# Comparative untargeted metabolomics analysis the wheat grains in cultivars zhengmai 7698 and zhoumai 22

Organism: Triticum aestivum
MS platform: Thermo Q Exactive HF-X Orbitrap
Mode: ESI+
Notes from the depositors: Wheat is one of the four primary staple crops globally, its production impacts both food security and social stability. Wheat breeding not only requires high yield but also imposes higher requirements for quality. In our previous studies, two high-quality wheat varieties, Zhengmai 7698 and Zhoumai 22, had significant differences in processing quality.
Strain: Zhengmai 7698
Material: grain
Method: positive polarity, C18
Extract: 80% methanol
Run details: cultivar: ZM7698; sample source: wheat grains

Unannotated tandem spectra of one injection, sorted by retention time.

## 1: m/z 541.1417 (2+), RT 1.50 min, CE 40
#1 85.029		865
#2 97.029		240
#3 127.039		790
#4 145.050		711
#5 174.969		333
#6 186.969		265
#7 198.969		281
#8 210.969		145
#9 216.980		261
#10 234.990		424
#11 277.000		1000
#12 280.051		158
#13 289.056		504
#14 295.011		211
#15 300.981		203
#16 307.011		239
#17 379.030		156
#18 397.042		687

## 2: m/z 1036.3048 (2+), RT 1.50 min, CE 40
#1 214.182		1000
#2 300.949		192
#3 406.593		66
#4 904.260		62

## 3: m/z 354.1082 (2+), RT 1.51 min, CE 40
#1 69.034		310
#2 73.029		262
#3 85.029		1000
#4 97.029		414
#5 127.039		699
#6 143.019		373
#7 145.049		541
#8 155.019		304
#9 183.050		299
#10 191.039		297
#11 245.051		915
#12 263.061		310
#13 263.562		261
#14 264.077		510
#15 272.066		279
#16 272.567		770
#17 273.084		554
#18 365.093		318

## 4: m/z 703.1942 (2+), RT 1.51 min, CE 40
#1 108.663		221
#2 127.039		414
#3 145.050		424
#4 158.901		215
#5 163.060		328
#6 186.968		591
#7 198.970		249
#8 269.005		220
#9 277.001		501
#10 300.947		1000
#11 300.988		496
#12 337.023		665
#13 397.040		570
#14 437.124		220
#15 642.185		235
#16 710.462		279
#17 710.584		354
#18 1135.617		269

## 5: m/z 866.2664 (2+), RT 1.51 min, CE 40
#1 212.620		153
#2 278.746		156
#3 300.955		1000
#4 311.844		168
#5 709.843		401
#6 921.199		154
#7 1091.495		159

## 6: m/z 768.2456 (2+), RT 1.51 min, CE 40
#1 114.447		241
#2 127.039		691
#3 245.051		1000
#4 248.117		265
#5 263.064		280
#6 264.076		306
#7 300.942		958
#8 300.984		782
#9 313.874		300
#10 354.109		973
#11 435.134		767
#12 509.211		293
#13 516.156		468
#14 595.468		292
#15 645.098		281
#16 710.006		317
#17 710.127		452
#18 737.592		326

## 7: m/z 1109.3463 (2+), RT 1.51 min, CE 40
#1 221.541		270
#2 221.562		356
#3 225.846		167
#4 300.955		1000
#5 301.016		203
#6 314.100		166
#7 343.972		171
#8 392.095		214
#9 522.662		191
#10 621.748		164
#11 1369.240		245
#12 1906.235		201
#13 2110.322		201

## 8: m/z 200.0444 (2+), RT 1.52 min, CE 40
#1 73.029		243
#2 85.029		394
#3 97.029		257
#4 98.976		496
#5 110.976		359
#6 128.986		229
#7 140.046		251
#8 141.050		1000
#9 146.023		337
#10 152.023		259
#11 156.074		344
#12 158.996		245
#13 161.028		251
#14 164.107		642
#15 170.997		414
#16 182.117		234
#17 189.007		279
#18 214.482		397

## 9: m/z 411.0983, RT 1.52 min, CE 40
#1 101.009		97
#2 129.003		95
#3 143.019		276
#4 147.014		94
#5 155.019		187
#6 161.030		104
#7 167.019		145
#8 173.029		122
#9 185.030		297
#10 197.030		138
#11 227.041		90
#12 245.051		1000
#13 246.053		102
#14 249.045		98
#15 275.061		161
#16 305.072		115
#17 365.093		156
#18 411.097		102

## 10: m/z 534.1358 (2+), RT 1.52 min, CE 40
#1 85.029		1000
#2 97.029		349
#3 127.039		840
#4 145.050		660
#5 163.060		319
#6 191.039		238
#7 279.002		437
#8 280.002		400
#9 280.997		488
#10 281.074		288
#11 281.575		336
#12 340.022		182
#13 341.018		250
#14 362.097		431
#15 362.599		679
#16 363.098		218
#17 400.043		245
#18 401.039		240

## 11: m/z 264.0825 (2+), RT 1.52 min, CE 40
#1 69.034		38
#2 73.029		46
#3 81.045		56
#4 85.029		81
#5 97.029		62
#6 118.086		208
#7 119.090		155
#8 122.071		1000
#9 127.039		61
#10 144.048		277
#11 146.093		70
#12 147.097		60
#13 155.019		62
#14 174.045		82
#15 183.050		107
#16 184.074		34
#17 185.030		48
#18 245.051		117

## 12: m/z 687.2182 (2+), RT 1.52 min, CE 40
#1 97.029		144
#2 123.044		193
#3 127.039		198
#4 136.076		638
#5 137.079		243
#6 145.050		240
#7 163.061		193
#8 165.055		363
#9 166.058		202
#10 182.082		1000
#11 183.085		399
#12 300.941		291
#13 300.985		352
#14 353.593		199
#15 354.106		224
#16 434.619		150
#17 435.132		139
#18 710.098		239

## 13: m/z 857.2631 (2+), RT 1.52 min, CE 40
#1 198.690		166
#2 219.520		201
#3 300.938		379
#4 300.980		1000
#5 353.091		452
#6 415.244		209
#7 710.092		409
#8 710.221		304
#9 1289.833		252

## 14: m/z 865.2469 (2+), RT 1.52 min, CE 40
#1 166.193		88
#2 214.862		1000
#3 300.979		200
#4 394.175		85
#5 439.410		92
#6 774.655		107
#7 1108.083		103
#8 1281.931		96
#9 1627.375		108

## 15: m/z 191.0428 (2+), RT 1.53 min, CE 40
#1 62.061		996
#2 73.029		214
#3 84.045		672
#4 85.029		205
#5 98.976		419
#6 110.013		247
#7 119.018		303
#8 128.071		550
#9 130.050		295
#10 130.979		334
#11 145.967		192
#12 146.023		322
#13 148.076		1000
#14 158.997		212
#15 173.092		227
#16 174.076		769
#17 177.957		258
#18 214.987		193

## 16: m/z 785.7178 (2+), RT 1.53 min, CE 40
#1 118.023		80
#2 125.000		163
#3 127.039		174
#4 145.050		128
#5 184.074		1000
#6 185.077		96
#7 216.244		539
#8 216.271		252
#9 279.003		106
#10 280.997		110
#11 300.963		195
#12 421.024		91
#13 525.448		91

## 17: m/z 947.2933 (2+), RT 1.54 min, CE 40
#1 216.560		548
#2 216.585		1000
#3 243.061		192
#4 300.965		475
#5 405.699		254
#6 653.104		175
#7 1102.641		198
#8 1102.929		202

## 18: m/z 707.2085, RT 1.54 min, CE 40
#1 74.993		370
#2 167.136		301
#3 300.967		1000
#4 649.821		391

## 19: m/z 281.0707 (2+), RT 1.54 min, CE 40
#1 69.034		373
#2 73.029		275
#3 85.029		1000
#4 97.029		428
#5 98.976		217
#6 127.039		653
#7 145.050		362
#8 158.997		280
#9 182.033		187
#10 188.969		215
#11 191.039		613
#12 200.025		185
#13 200.045		621
#14 213.531		362
#15 236.991		361
#16 238.986		365
#17 279.002		632
#18 281.073		207

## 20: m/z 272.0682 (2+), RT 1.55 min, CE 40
#1 57.034		160
#2 73.029		185
#3 85.029		176
#4 97.029		155
#5 98.976		204
#6 119.018		128
#7 146.023		158
#8 158.997		225
#9 161.028		144
#10 170.997		193
#11 182.034		555
#12 191.039		1000
#13 200.044		328
#14 201.007		156
#15 219.018		200
#16 261.029		161
#17 263.060		206
#18 272.065		967

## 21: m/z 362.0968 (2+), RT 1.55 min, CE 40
#1 69.034		130
#2 85.029		315
#3 97.029		124
#4 98.976		91
#5 127.039		198
#6 145.049		106
#7 158.997		217
#8 170.996		131
#9 182.034		183
#10 191.039		435
#11 200.044		355
#12 201.007		114
#13 219.018		165
#14 261.028		205
#15 272.066		360
#16 281.071		1000
#17 281.572		187
#18 362.097		167

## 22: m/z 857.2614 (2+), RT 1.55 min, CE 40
#1 272.065		172
#2 288.888		154
#3 300.936		372
#4 300.978		1000
#5 301.828		145
#6 314.615		138
#7 353.092		488
#8 605.179		269
#9 709.346		467

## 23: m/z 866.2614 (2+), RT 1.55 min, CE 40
#1 125.708		92
#2 125.740		119
#3 129.935		93
#4 216.466		1000
#5 245.769		110
#6 300.958		307
#7 306.197		122
#8 705.202		118

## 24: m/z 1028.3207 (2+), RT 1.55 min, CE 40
#1 152.354		71
#2 171.887		71
#3 213.373		1000
#4 213.399		429
#5 300.946		199
#6 300.985		131

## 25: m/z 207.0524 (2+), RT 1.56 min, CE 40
#1 73.029		225
#2 85.029		392
#3 97.029		231
#4 98.976		481
#5 110.976		350
#6 119.049		406
#7 146.023		283
#8 146.060		224
#9 147.044		1000
#10 158.997		248
#11 161.028		268
#12 161.060		398
#13 164.071		380
#14 170.996		445
#15 175.039		373
#16 189.007		254
#17 189.055		425
#18 191.039		243

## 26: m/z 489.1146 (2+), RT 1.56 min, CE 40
#1 85.029		40
#2 86.097		65
#3 97.029		32
#4 125.000		49
#5 148.060		84
#6 184.073		1000
#7 215.291		224
#8 226.082		35
#9 264.040		542
#10 279.000		78
#11 300.980		42
#12 318.078		61
#13 360.060		289
#14 378.072		194
#15 489.115		205

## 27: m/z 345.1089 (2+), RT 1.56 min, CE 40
#1 69.034		303
#2 85.029		850
#3 91.039		275
#4 97.029		403
#5 127.039		626
#6 145.049		340
#7 155.019		415
#8 166.050		381
#9 174.046		265
#10 183.050		337
#11 184.062		525
#12 216.507		550
#13 229.155		293
#14 245.051		798
#15 255.071		450
#16 264.077		1000
#17 264.578		276
#18 305.071		265

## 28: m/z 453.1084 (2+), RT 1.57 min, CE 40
#1 69.034		334
#2 85.029		1000
#3 97.029		276
#4 127.039		919
#5 145.050		682
#6 190.965		159
#7 236.991		151
#8 238.985		190
#9 279.001		360
#10 280.001		289
#11 280.997		516
#12 281.553		299
#13 282.050		479
#14 311.007		144
#15 340.021		151
#16 341.018		211
#17 400.044		202
#18 401.040		249

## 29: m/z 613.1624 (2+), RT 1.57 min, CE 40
#1 85.029		479
#2 97.029		204
#3 127.039		285
#4 131.045		165
#5 145.050		373
#6 177.033		263
#7 216.956		1000
#8 231.044		486
#9 272.065		289
#10 277.000		365
#11 280.051		145
#12 300.950		190
#13 355.073		373
#14 362.098		155
#15 397.045		150
#16 443.125		646
#17 484.116		182
#18 654.679		141

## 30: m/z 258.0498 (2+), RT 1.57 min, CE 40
#1 60.082		41
#2 85.029		43
#3 86.097		112
#4 97.029		44
#5 104.107		1000
#6 125.000		204
#7 177.023		34
#8 184.074		130
#9 232.997		31

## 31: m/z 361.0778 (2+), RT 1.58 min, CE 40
#1 69.034		160
#2 73.029		94
#3 85.029		466
#4 97.029		179
#5 127.039		351
#6 145.050		243
#7 146.023		92
#8 158.997		151
#9 170.996		102
#10 182.034		188
#11 191.039		424
#12 200.044		287
#13 201.007		85
#14 219.018		125
#15 261.028		159
#16 272.065		385
#17 277.000		99
#18 281.071		1000

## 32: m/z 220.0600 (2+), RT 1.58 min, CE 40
#1 55.935		443
#2 58.066		815
#3 72.938		505
#4 73.029		457
#5 85.029		635
#6 97.029		434
#7 98.976		805
#8 110.976		607
#9 146.023		555
#10 158.997		476
#11 160.061		414
#12 170.997		727
#13 182.033		641
#14 187.941		447
#15 191.039		598
#16 191.972		1000
#17 205.951		620
#18 215.946		765

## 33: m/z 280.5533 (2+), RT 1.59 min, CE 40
#1 69.034		355
#2 73.029		185
#3 85.029		1000
#4 97.029		434
#5 127.039		677
#6 132.958		199
#7 145.050		370
#8 174.969		196
#9 186.969		249
#10 191.040		211
#11 198.969		214
#12 200.045		227
#13 213.529		193
#14 234.991		264
#15 236.990		248
#16 238.986		229
#17 277.001		542
#18 279.002		479

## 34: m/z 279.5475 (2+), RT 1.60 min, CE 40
#1 69.034		373
#2 85.029		1000
#3 97.029		483
#4 127.039		695
#5 132.958		280
#6 134.959		246
#7 145.050		422
#8 149.023		463
#9 160.974		264
#10 186.969		371
#11 188.969		220
#12 198.969		346
#13 200.969		250
#14 216.981		247
#15 218.980		243
#16 234.992		394
#17 236.990		828
#18 277.001		937

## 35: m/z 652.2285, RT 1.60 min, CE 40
#1 53.027		470
#2 69.074		480
#3 84.045		695
#4 130.049		480
#5 163.821		402
#6 262.004		402
#7 271.780		446
#8 300.953		1000

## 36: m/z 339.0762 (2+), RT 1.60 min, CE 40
#1 97.029		108
#2 134.958		115
#3 148.975		111
#4 176.969		411
#5 182.034		179
#6 188.969		538
#7 189.968		206
#8 191.039		288
#9 215.378		189
#10 218.981		192
#11 236.990		122
#12 263.060		124
#13 272.065		1000
#14 272.568		207
#15 279.001		633
#16 280.003		119
#17 309.012		199
#18 311.999		126

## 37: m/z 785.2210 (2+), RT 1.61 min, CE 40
#1 125.000		158
#2 184.073		923
#3 213.566		143
#4 213.591		1000
#5 300.955		270
#6 344.617		56
#7 398.039		68
#8 885.890		86
#9 1095.346		69

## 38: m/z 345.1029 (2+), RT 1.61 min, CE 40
#1 69.034		371
#2 73.029		252
#3 85.029		824
#4 91.039		216
#5 97.029		424
#6 127.039		539
#7 145.050		289
#8 155.019		447
#9 183.050		424
#10 184.060		315
#11 185.029		316
#12 216.998		512
#13 245.051		678
#14 255.072		411
#15 264.077		1000
#16 264.577		342
#17 305.071		343
#18 345.099		417

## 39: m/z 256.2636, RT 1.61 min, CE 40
#1 57.034		44
#2 85.029		38
#3 124.039		1000
#4 125.043		48
#5 133.050		51
#6 140.068		227
#7 155.082		57
#8 256.264		309

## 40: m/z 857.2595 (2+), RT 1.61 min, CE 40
#1 221.559		867
#2 221.579		802
#3 221.814		465
#4 272.065		507
#5 300.943		820
#6 300.996		1000
#7 353.091		676
#8 709.225		582
#9 770.569		579
#10 1121.881		487

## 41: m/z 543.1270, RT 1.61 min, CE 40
#1 85.029		9
#2 98.976		8
#3 110.976		7
#4 127.039		10
#5 145.050		7
#6 170.997		9
#7 182.996		7
#8 201.008		10
#9 215.068		7
#10 215.089		72
#11 261.028		22
#12 300.942		11
#13 300.979		14
#14 321.050		12
#15 363.067		20
#16 381.079		102
#17 382.017		10
#18 543.132		1000

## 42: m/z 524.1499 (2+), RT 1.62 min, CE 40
#1 85.029		214
#2 127.039		169
#3 136.076		316
#4 165.055		267
#5 170.996		165
#6 182.034		496
#7 182.081		617
#8 191.039		658
#9 200.044		214
#10 201.007		151
#11 261.028		188
#12 272.065		749
#13 353.092		625
#14 362.097		406
#15 434.118		162
#16 443.123		1000
#17 443.625		260
#18 524.149		368

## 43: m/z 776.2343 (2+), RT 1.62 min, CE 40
#1 116.690		252
#2 184.074		287
#3 223.187		175
#4 272.065		248
#5 300.967		1000
#6 443.124		332
#7 524.150		408
#8 710.241		269
#9 1089.968		182
#10 1097.389		200
#11 1136.515		187

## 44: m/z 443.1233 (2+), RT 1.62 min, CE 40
#1 85.029		102
#2 127.039		70
#3 146.023		74
#4 158.997		85
#5 170.996		75
#6 182.034		287
#7 191.039		369
#8 200.044		127
#9 201.007		74
#10 219.018		76
#11 261.029		95
#12 272.065		1000
#13 272.567		197
#14 277.001		72
#15 281.071		121
#16 362.097		331
#17 362.598		72
#18 443.123		115

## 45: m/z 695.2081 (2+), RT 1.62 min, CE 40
#1 139.746		175
#2 191.039		227
#3 197.393		180
#4 217.549		1000
#5 272.066		260
#6 300.964		470
#7 443.121		441
#8 524.159		198
#9 815.023		211

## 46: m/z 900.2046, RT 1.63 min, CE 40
#1 78.872		119
#2 203.208		143
#3 300.956		1000
#4 601.699		174
#5 630.563		164
#6 709.392		396

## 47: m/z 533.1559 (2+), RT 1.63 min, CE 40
#1 85.029		589
#2 97.029		212
#3 127.039		522
#4 145.050		380
#5 163.060		165
#6 176.970		149
#7 188.969		194
#8 191.039		194
#9 200.044		132
#10 218.980		173
#11 236.991		313
#12 277.001		218
#13 279.001		1000
#14 281.075		268
#15 309.011		184
#16 339.022		234
#17 362.098		568
#18 399.043		343

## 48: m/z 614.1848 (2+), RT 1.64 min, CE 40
#1 85.029		107
#2 127.039		124
#3 145.050		79
#4 182.035		80
#5 190.547		52
#6 191.039		140
#7 213.565		98
#8 213.587		1000
#9 261.028		59
#10 270.624		56
#11 272.065		213
#12 300.950		212
#13 362.092		171
#14 443.121		211
#15 443.620		71

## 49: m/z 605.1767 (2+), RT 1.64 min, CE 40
#1 85.029		48
#2 140.023		65
#3 170.997		75
#4 173.029		61
#5 182.034		241
#6 191.039		279
#7 200.044		64
#8 201.008		45
#9 213.583		521
#10 219.018		56
#11 261.028		99
#12 263.060		84
#13 272.066		262
#14 300.939		53
#15 300.983		80
#16 353.042		45
#17 353.091		1000
#18 353.593		205

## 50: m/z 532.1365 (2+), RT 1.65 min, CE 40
#1 85.029		842
#2 97.029		292
#3 127.039		659
#4 145.050		614
#5 163.060		207
#6 174.969		252
#7 186.969		369
#8 198.969		307
#9 216.979		245
#10 234.991		272
#11 277.001		1000
#12 278.004		188
#13 279.001		340
#14 280.052		208
#15 300.947		188
#16 307.012		204
#17 337.022		389
#18 397.043		451

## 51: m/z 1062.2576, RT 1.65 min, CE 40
#1 234.095		226
#2 300.975		1000
#3 515.349		237
#4 544.688		273
#5 600.956		254
#6 639.460		279

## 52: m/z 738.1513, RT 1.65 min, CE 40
#1 115.913		359
#2 152.863		376
#3 300.970		1000
#4 588.910		373

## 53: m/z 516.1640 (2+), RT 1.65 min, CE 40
#1 85.029		734
#2 97.029		280
#3 127.039		676
#4 145.049		391
#5 155.019		352
#6 174.045		218
#7 183.051		224
#8 185.029		206
#9 215.644		742
#10 245.051		1000
#11 255.071		192
#12 264.077		834
#13 305.070		419
#14 345.104		476
#15 353.594		189
#16 354.108		596
#17 434.621		278
#18 435.134		359

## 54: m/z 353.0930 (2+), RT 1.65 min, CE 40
#1 57.034		128
#2 73.029		131
#3 85.029		155
#4 97.029		122
#5 127.039		129
#6 158.997		125
#7 161.028		106
#8 170.997		154
#9 182.034		362
#10 182.997		116
#11 191.039		364
#12 201.008		120
#13 219.017		117
#14 261.028		128
#15 263.060		315
#16 272.065		937
#17 272.567		194
#18 353.092		1000

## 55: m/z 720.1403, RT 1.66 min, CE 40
#1 65.915		85
#2 92.893		86
#3 214.242		497
#4 214.268		1000
#5 300.952		275
#6 465.951		93

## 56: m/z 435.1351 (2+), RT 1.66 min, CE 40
#1 69.034		151
#2 73.029		113
#3 85.029		468
#4 97.029		192
#5 127.039		303
#6 145.050		235
#7 155.019		154
#8 183.050		152
#9 185.030		138
#10 217.535		193
#11 245.051		538
#12 264.077		1000
#13 264.578		281
#14 265.076		111
#15 273.082		296
#16 305.072		134
#17 353.594		102
#18 354.106		154

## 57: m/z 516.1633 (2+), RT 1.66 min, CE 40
#1 85.029		653
#2 97.029		351
#3 127.039		537
#4 145.050		355
#5 155.019		325
#6 170.998		152
#7 174.045		175
#8 183.051		147
#9 185.030		255
#10 217.597		386
#11 245.051		1000
#12 264.077		672
#13 305.071		405
#14 345.103		527
#15 354.107		627
#16 354.610		190
#17 434.621		238
#18 435.136		304

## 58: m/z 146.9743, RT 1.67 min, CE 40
#1 72.059		139
#2 91.054		302
#3 106.889		117
#4 116.837		128
#5 119.049		1000

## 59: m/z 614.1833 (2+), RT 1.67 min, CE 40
#1 85.029		117
#2 97.029		84
#3 127.039		141
#4 182.033		119
#5 191.040		122
#6 215.656		1000
#7 219.017		86
#8 272.064		206
#9 300.968		258
#10 314.055		105
#11 362.100		115
#12 443.123		269
#13 443.625		87
#14 561.961		100

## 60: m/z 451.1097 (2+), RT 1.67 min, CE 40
#1 69.034		318
#2 85.029		1000
#3 97.029		310
#4 127.039		899
#5 145.050		631
#6 174.969		224
#7 186.969		361
#8 198.969		237
#9 214.177		231
#10 216.980		220
#11 234.990		214
#12 277.001		801
#13 279.000		205
#14 279.553		170
#15 280.052		347
#16 281.051		184
#17 337.021		348
#18 397.043		427
